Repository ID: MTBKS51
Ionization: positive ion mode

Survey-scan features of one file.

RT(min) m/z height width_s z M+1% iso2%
17.25 552.517 3.0e2 26 - - -
17.25 563.484 2.5e2 7 - - -
17.25 529.420 2.4e2 6 - - -
17.25 620.585 2.3e2 15 - - -
17.25 487.377 1.9e2 14 - - -
17.25 447.357 1.7e2 13 - - -
17.26 658.525 2.3e2 6 - - -
17.26 481.426 1.8e2 13 - - -
17.26 591.527 1.8e2 7 - - -
17.27 454.378 2.2e2 10 - - -
17.27 496.444 1.9e2 5 - - -
17.27 508.457 1.9e2 29 - - -
17.27 658.511 1.8e2 3 - - -
17.28 509.460 1.9e2 24 - - -
17.28 401.280 1.9e2 14 - - -
17.28 603.522 1.8e2 4 - - -
17.28 547.476 1.8e2 10 - - -
17.28 587.501 1.8e2 5 - - -
17.28 564.520 2.6e2 28 - - -
17.28 522.482 1.8e2 4 - - -
17.28 598.518 1.8e2 6 - - -
17.28 447.355 1.7e2 24 - - -
17.29 608.593 2.1e2 18 - - -
17.29 557.455 2.1e2 11 - - -
17.29 489.400 2.0e2 20 - - -
17.29 587.487 1.9e2 11 - - -
17.29 577.517 1.9e2 7 - - -
17.29 612.524 1.7e2 3 - - -
17.30 588.514 2.0e2 27 - - -
17.31 606.567 2.5e2 15 - - -
17.31 524.481 2.1e2 5 - - -
17.32 617.518 1.9e2 5 - - -
17.32 546.469 1.8e2 9 - - -
17.33 548.489 2.2e2 31 - - -
17.33 531.442 2.1e2 15 - - -
17.33 419.319 2.4e2 18 - - -
17.33 585.483 1.9e2 11 - - -
17.33 551.508 1.7e2 12 - - -
17.34 648.618 1.9e2 4 - - -
17.34 602.532 1.9e2 8 - - -
17.35 622.598 2.3e2 4 - - -
17.35 503.408 2.2e2 4 - - -
17.35 576.516 2.1e2 6 - - -
17.35 593.529 2.1e2 6 - - -
17.36 632.579 1.9e2 3 - - -
17.36 628.528 1.9e2 10 - - -
17.37 750.518 3.2e2 8 1 65 24
17.37 567.500 2.2e2 4 - - -
17.38 764.532 4.9e2 7 1 44 -
17.38 763.511 3.9e2 6 - - -
17.38 708.503 2.7e2 5 - - -
17.38 549.487 2.0e2 12 - - -
17.39 663.455 2.6e2 7 1 60 -
17.39 614.491 2.4e2 4 - - -
17.39 694.495 2.3e2 7 - - -
17.39 493.425 1.9e2 5 - - -
17.39 648.599 2.0e2 6 - - -
17.40 508.455 1.9e2 4 - - -
17.41 561.482 2.0e2 6 - - -
17.41 555.449 1.7e2 15 - - -
17.42 535.479 2.1e2 13 - - -
17.42 523.476 2.0e2 8 - - -
17.42 632.583 2.0e2 5 - - -
17.42 549.495 1.8e2 5 - - -
17.42 537.497 1.8e2 7 - - -
17.43 592.555 2.4e2 27 - - -
17.43 468.400 1.9e2 10 - - -
17.44 618.563 2.4e2 26 - - -
17.44 545.458 2.0e2 11 - - -
17.44 531.435 2.3e2 8 - - -
17.44 563.494 2.2e2 15 - - -
17.44 622.588 2.2e2 8 - - -
17.44 574.497 2.1e2 10 - - -
17.44 860.660 1.9e2 5 1 50 -
17.45 602.526 1.9e2 10 - - -
17.45 700.595 1.8e2 7 - - -
17.46 550.510 2.3e2 23 - - -
17.46 552.526 2.2e2 6 - - -
17.46 620.582 2.2e2 16 - - -
17.46 623.555 2.2e2 4 - - -
17.46 816.631 2.0e2 6 1 52 -
17.46 535.473 1.9e2 7 - - -
17.47 507.445 2.3e2 64 - - -
17.47 594.576 2.2e2 11 - - -
17.47 636.601 2.0e2 6 - - -
17.47 605.532 2.0e2 8 - - -
17.47 487.384 1.8e2 7 - - -
17.48 524.497 1.9e2 7 - - -
17.49 578.540 2.5e2 38 - - -
17.49 772.600 2.2e2 6 1 59 26
17.49 591.512 2.1e2 4 - - -
17.49 587.498 1.9e2 4 - - -
17.50 772.608 2.4e2 7 1 53 -
17.50 580.553 2.3e2 7 - - -
17.50 536.491 2.2e2 23 - - -
17.50 656.552 1.7e2 19 - - -
17.50 583.473 1.7e2 8 - - -
17.50 407.327 1.7e2 35 - - -
17.51 543.441 2.1e2 40 - - -
17.51 571.468 2.1e2 6 - - -
17.51 493.427 2.0e2 6 - - -
17.51 758.215 1.9e2 14 1 70 65
17.52 728.588 2.7e2 8 - - -
17.52 618.554 2.4e2 6 - - -
17.52 575.497 1.7e2 4 - - -
17.53 644.551 2.1e2 13 - - -
17.53 686.589 1.9e2 10 - - -
17.53 542.434 1.8e2 9 - - -
17.53 622.606 1.8e2 5 - - -
17.54 684.561 3.2e2 4 1 60 -
17.54 587.488 2.0e2 12 - - -
17.54 615.504 2.0e2 31 - - -
17.54 698.583 1.9e2 8 - - -
17.55 698.212 1.7e2 12 - - -
17.55 684.196 6.2e2 8 1 66 54
17.55 646.585 2.1e2 20 - - -
17.55 628.533 1.8e2 6 - - -
17.56 640.532 2.9e2 4 1 60 -
17.56 608.571 2.7e2 4 - - -
17.56 597.500 2.0e2 10 - - -
17.56 641.536 2.0e2 17 - - -
17.56 621.557 1.8e2 6 - - -
17.57 596.503 2.8e2 4 - - -
17.57 538.509 1.9e2 5 - - -
17.57 650.609 1.8e2 7 - - -
17.58 531.433 2.4e2 6 - - -
17.58 601.493 2.2e2 13 - - -
17.58 517.431 1.9e2 4 - - -
17.58 589.512 1.8e2 18 - - -
17.59 550.504 2.1e2 4 - - -
17.59 618.563 2.1e2 9 - - -
17.60 552.501 3.5e2 5 - - -
17.60 600.494 2.2e2 7 - - -
17.60 146.978 3.4e2 14 - - -
17.60 557.447 2.5e2 4 - - -
17.60 508.456 2.3e2 17 - - -
17.60 642.548 1.8e2 13 - - -
17.61 513.410 2.3e2 47 1 49 -
17.61 640.542 2.1e2 10 - - -
17.61 622.607 1.8e2 13 - - -
17.62 556.453 2.0e2 11 - - -
17.62 524.488 1.8e2 7 - - -
17.63 445.322 2.3e2 85 1 43 -
17.63 628.522 2.0e2 13 - - -
17.65 401.280 2.2e2 27 - - -
17.65 532.445 1.8e2 5 - - -
17.66 520.457 1.8e2 20 - - -
17.66 616.519 2.4e2 4 - - -
17.67 576.520 2.3e2 12 - - -
17.67 776.222 2.0e2 4 1 66 57
17.67 700.585 1.9e2 14 - - -
17.67 646.593 1.9e2 4 - - -
17.68 552.520 2.7e2 6 - - -
17.68 563.496 2.2e2 6 - - -
17.68 519.450 2.0e2 4 - - -
17.69 522.475 2.2e2 8 - - -
17.69 550.502 2.2e2 5 - - -
17.69 580.558 2.2e2 9 - - -
17.69 523.479 2.1e2 22 - - -
17.69 524.487 2.0e2 2 - - -
17.69 498.397 1.9e2 37 - - -
17.69 574.494 1.9e2 5 - - -
17.69 510.469 1.9e2 4 - - -
17.69 575.504 1.7e2 9 - - -
17.70 557.455 2.3e2 10 - - -
17.70 473.371 2.3e2 6 - - -
17.70 617.515 2.1e2 10 - - -
17.70 451.387 2.1e2 34 - - -
17.70 565.525 1.8e2 9 - - -
17.71 594.561 2.6e2 7 - - -
17.71 577.511 1.9e2 7 - - -
17.71 507.443 2.4e2 11 - - -
17.71 589.509 1.9e2 4 - - -
17.71 560.486 1.9e2 28 - - -
17.71 421.342 1.9e2 24 - - -
17.72 529.420 2.7e2 8 - - -
17.72 566.540 2.3e2 9 - - -
17.72 477.403 2.3e2 48 - - -
17.72 487.380 2.3e2 18 - - -
17.72 562.504 2.1e2 14 - - -
17.72 468.407 2.0e2 4 - - -
17.72 583.483 1.9e2 4 - - -
17.72 453.399 1.9e2 17 - - -
17.72 459.350 1.8e2 8 - - -
17.72 582.570 1.7e2 8 - - -
17.72 659.550 1.7e2 6 - - -
17.73 572.461 2.8e2 12 - - -
17.73 529.426 2.7e2 33 - - -
17.73 517.427 2.5e2 40 - - -
17.73 573.468 2.5e2 55 - - -
17.73 585.482 2.4e2 22 - - -
17.73 507.449 2.3e2 6 - - -
17.73 445.326 2.2e2 7 - - -
17.73 465.401 2.1e2 43 - - -
17.73 549.495 2.1e2 7 - - -
17.73 410.343 2.0e2 37 - - -
17.73 509.458 2.0e2 10 - - -
17.73 534.474 2.0e2 17 - - -
17.74 575.491 2.4e2 5 - - -
17.74 479.416 2.2e2 65 - - -
17.74 614.495 2.2e2 4 - - -
17.74 449.372 1.9e2 23 - - -
17.74 468.396 1.8e2 6 - - -
17.74 396.329 1.8e2 60 - - -
17.74 506.440 1.8e2 23 - - -
17.75 614.503 2.6e2 7 - - -
17.75 521.462 2.6e2 5 - - -
17.75 505.429 2.4e2 40 - - -
17.75 463.387 2.4e2 97 - - -
17.75 606.570 2.4e2 5 - - -
17.75 594.575 2.2e2 7 - - -
17.75 493.433 2.2e2 28 - - -
17.75 601.503 2.1e2 10 - - -
17.75 407.329 2.0e2 7 - - -
17.75 699.573 2.0e2 2 - - -
17.75 495.444 2.0e2 16 - - -
17.75 537.495 2.0e2 18 - - -
17.75 603.528 1.9e2 5 - - -
17.75 532.452 1.9e2 7 - - -
17.75 447.355 1.8e2 14 - - -
17.75 584.483 1.8e2 6 - - -
17.75 633.551 1.7e2 5 - - -
17.76 535.474 2.4e2 12 - - -
17.76 475.387 2.4e2 72 - - -
17.76 571.470 2.4e2 12 - - -
17.76 419.324 2.4e2 26 1 43 -
17.76 503.417 2.4e2 7 - - -
17.76 590.537 2.1e2 4 - - -
17.76 599.504 2.1e2 30 - - -
17.76 499.397 1.8e2 11 - - -
17.77 561.490 2.5e2 12 - - -
17.77 454.377 2.4e2 27 - - -
17.77 543.444 2.2e2 14 - - -
17.77 527.423 2.0e2 6 - - -
17.77 542.431 2.0e2 16 - - -
17.77 501.402 1.9e2 35 - - -
17.77 548.494 1.9e2 5 - - -
17.77 574.502 1.9e2 5 - - -
17.77 531.437 2.8e2 8 - - -
17.77 489.398 2.5e2 12 - - -
17.77 533.460 2.4e2 10 - - -
17.77 491.418 2.2e2 26 - - -
17.77 547.474 2.1e2 24 - - -
17.78 528.411 2.6e2 13 - - -
17.78 608.598 1.8e2 3 - - -
17.78 551.515 1.7e2 7 - - -
17.79 486.815 5.8e2 5 1 38 49
17.79 527.841 3.8e2 5 - - -
17.81 334.870 8.6e2 2 - - -
17.81 266.841 8.1e2 2 - - -
17.81 100.508 6.7e2 2 - - -
17.81 340.865 6.6e2 2 - - -
17.81 449.784 5.8e2 2 - - -
17.81 143.919 5.4e2 4 - - -
17.81 310.874 4.6e2 2 - - -
17.81 467.795 4.2e2 2 - - -
17.81 577.686 3.8e2 2 - - -
17.81 289.850 3.6e2 3 - - -
17.81 453.781 2.5e2 2 - - -
17.81 291.847 2.4e2 2 - - -
17.82 336.868 7.6e2 2 1 27 102
17.82 102.506 7.4e2 3 - - -
17.82 111.016 7.3e2 3 - - -
17.82 103.506 5.1e2 2 - - -
17.82 192.975 4.8e2 2 - - -
17.82 123.954 4.8e2 2 - - -
17.82 112.015 3.5e2 2 - - -
17.82 104.506 3.3e2 2 - - -
17.82 107.960 3.1e2 3 - - -
17.82 109.960 2.4e2 3 - - -
17.82 132.957 1.9e2 2 - - -
17.82 184.945 5.8e2 3 - - -
17.82 190.979 5.3e2 3 - - -
17.82 145.920 2.4e2 3 - - -
17.82 183.955 2.0e2 3 - - -
17.82 142.926 1.7e2 4 - - -
17.83 141.918 6.9e2 4 - - -
17.83 180.949 5.3e2 4 - - -
17.83 223.986 2.3e2 4 - - -
17.84 172.953 6.3e2 4 - - -
17.84 139.923 4.8e2 5 - - -
17.85 131.929 3.7e2 4 - - -
17.86 144.982 1.7e2 4 - - -
17.89 128.950 2.8e2 18 - - -
17.89 299.882 1.8e2 4 - - -
17.89 285.851 1.7e2 3 - - -
17.90 182.979 5.0e2 14 - - -
17.90 153.950 2.2e2 10 - - -
17.90 299.886 1.7e2 14 - - -
17.91 158.958 6.9e2 18 - - -
17.91 149.951 4.4e2 12 - - -
17.93 110.016 3.8e2 15 - - -
17.93 130.965 3.7e2 18 - - -
17.93 111.974 2.0e2 18 - - -
17.95 154.987 4.1e2 16 - - -
18.00 287.884 3.2e2 10 1 14 -
18.01 258.880 3.3e2 19 1 29 -
18.04 141.953 8.8e2 37 - - -
18.04 113.958 8.2e2 30 - - -
18.04 246.859 2.4e2 18 1 12 -
